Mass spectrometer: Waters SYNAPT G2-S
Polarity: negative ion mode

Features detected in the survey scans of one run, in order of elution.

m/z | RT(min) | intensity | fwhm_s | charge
125.097 | 7.67 | 7.1e2 | 7 | -
403.143 | 7.67 | 5.6e2 | 7 | -
341.004 | 7.67 | 5.3e2 | 10 | -
491.225 | 7.67 | 4.8e2 | 16 | -
525.304 | 7.67 | 4.2e2 | 12 | -
311.622 | 7.67 | 4.0e2 | 14 | -
669.200 | 7.67 | 3.9e2 | 7 | -
325.157 | 7.69 | 1.6e3 | 7 | -
393.138 | 7.69 | 1.5e3 | 84 | 1
715.330 | 7.69 | 1.0e3 | 4 | -
660.251 | 7.69 | 5.1e2 | 22 | -
349.202 | 7.69 | 3.9e2 | 9 | -
471.242 | 7.72 | 1.3e3 | 10 | -
305.179 | 7.72 | 6.9e2 | 8 | -
195.139 | 7.72 | 6.7e2 | 9 | -
527.269 | 7.72 | 6.3e2 | 10 | -
355.188 | 7.74 | 3.6e3 | 5 | -
487.191 | 7.74 | 3.2e3 | 5 | -
189.129 | 7.74 | 2.6e3 | 5 | -
401.194 | 7.74 | 2.6e3 | 5 | -
233.118 | 7.74 | 2.2e3 | 5 | -
555.180 | 7.74 | 1.8e3 | 5 | -
463.231 | 7.74 | 6.5e2 | 7 | -
473.246 | 7.74 | 6.5e2 | 7 | -
832.506 | 7.74 | 5.1e2 | 30 | -
453.210 | 7.74 | 4.5e2 | 11 | -
251.127 | 7.75 | 3.4e3 | 4 | -
613.300 | 7.75 | 1.9e3 | 4 | 1
645.327 | 7.75 | 1.2e3 | 6 | -
815.554 | 7.75 | 1.0e3 | 8 | -
211.134 | 7.75 | 6.5e2 | 21 | -
619.226 | 7.75 | 6.2e2 | 14 | -
451.267 | 7.75 | 6.1e2 | 7 | -
178.569 | 7.75 | 5.3e2 | 44 | -
612.330 | 7.75 | 4.6e2 | 20 | -
353.233 | 7.77 | 2.8e3 | 4 | -
752.196 | 7.77 | 1.7e3 | 9 | 1
647.377 | 7.77 | 1.5e3 | 4 | -
179.072 | 7.77 | 8.4e2 | 5 | -
357.205 | 7.77 | 7.8e2 | 5 | -
704.237 | 7.77 | 4.1e2 | 6 | -
339.163 | 7.77 | 3.7e2 | 16 | -
345.138 | 7.77 | 3.6e2 | 12 | -
514.283 | 7.79 | 3.1e3 | 17 | 1
235.135 | 7.79 | 1.7e3 | 5 | -
832.601 | 7.79 | 9.8e2 | 13 | -
925.507 | 7.79 | 5.6e2 | 24 | -
684.209 | 7.80 | 3.4e3 | 7 | 1
261.114 | 7.80 | 1.6e3 | 4 | -
820.183 | 7.80 | 1.5e3 | 5 | 1
749.577 | 7.80 | 1.2e3 | 18 | -
263.129 | 7.80 | 1.0e3 | 10 | -
750.530 | 7.80 | 4.0e2 | 15 | -
313.165 | 7.80 | 3.4e2 | 11 | -
387.180 | 7.80 | 3.3e2 | 12 | -
485.292 | 7.82 | 1.0e3 | 7 | -
856.607 | 7.82 | 9.4e2 | 7 | -
454.226 | 7.82 | 5.3e2 | 5 | -
689.412 | 7.82 | 4.4e2 | 13 | 2
385.222 | 7.82 | 4.0e2 | 9 | -
317.137 | 7.82 | 3.6e2 | 19 | -
269.139 | 7.84 | 3.3e3 | 6 | -
609.225 | 7.84 | 3.1e3 | 5 | -
337.126 | 7.84 | 1.9e3 | 4 | -
677.212 | 7.84 | 1.3e3 | 5 | -
402.231 | 7.84 | 9.5e2 | 4 | -
472.313 | 7.84 | 9.1e2 | 7 | -
727.331 | 7.84 | 7.6e2 | 6 | -
746.508 | 7.84 | 7.2e2 | 12 | -
701.413 | 7.84 | 6.6e2 | 9 | 1
529.283 | 7.84 | 5.7e2 | 6 | -
516.291 | 7.84 | 4.3e2 | 7 | -
179.108 | 7.84 | 3.8e2 | 93 | -
351.184 | 7.84 | 3.5e2 | 22 | -
335.222 | 7.86 | 2.8e3 | 3 | 1
519.293 | 7.86 | 2.7e3 | 3 | -
315.197 | 7.86 | 2.5e3 | 5 | -
783.500 | 7.86 | 2.3e3 | 5 | -
491.240 | 7.86 | 2.2e3 | 3 | -
605.224 | 7.86 | 1.9e3 | 6 | -
1046.488 | 7.86 | 1.7e3 | 5 | -
263.131 | 7.86 | 1.3e3 | 5 | -
535.220 | 7.86 | 6.8e2 | 5 | -
632.195 | 7.86 | 6.5e2 | 11 | -
267.115 | 7.87 | 1.8e3 | 6 | -
451.267 | 7.87 | 1.6e3 | 6 | -
244.138 | 7.87 | 1.4e3 | 5 | -
305.214 | 7.87 | 5.7e2 | 21 | -
949.524 | 7.87 | 3.7e2 | 12 | -
397.204 | 7.87 | 3.6e2 | 8 | -
329.233 | 7.90 | 2.0e3 | 11 | -
827.564 | 7.90 | 8.7e2 | 14 | -
403.248 | 7.90 | 7.5e2 | 6 | -
619.290 | 7.90 | 7.4e2 | 12 | -
199.133 | 7.90 | 5.6e2 | 5 | -
321.171 | 7.90 | 4.9e2 | 15 | -
492.235 | 7.90 | 4.2e2 | 16 | -
365.163 | 7.90 | 3.3e2 | 5 | -
279.124 | 7.92 | 1.6e3 | 19 | -
349.202 | 7.92 | 1.5e3 | 4 | -
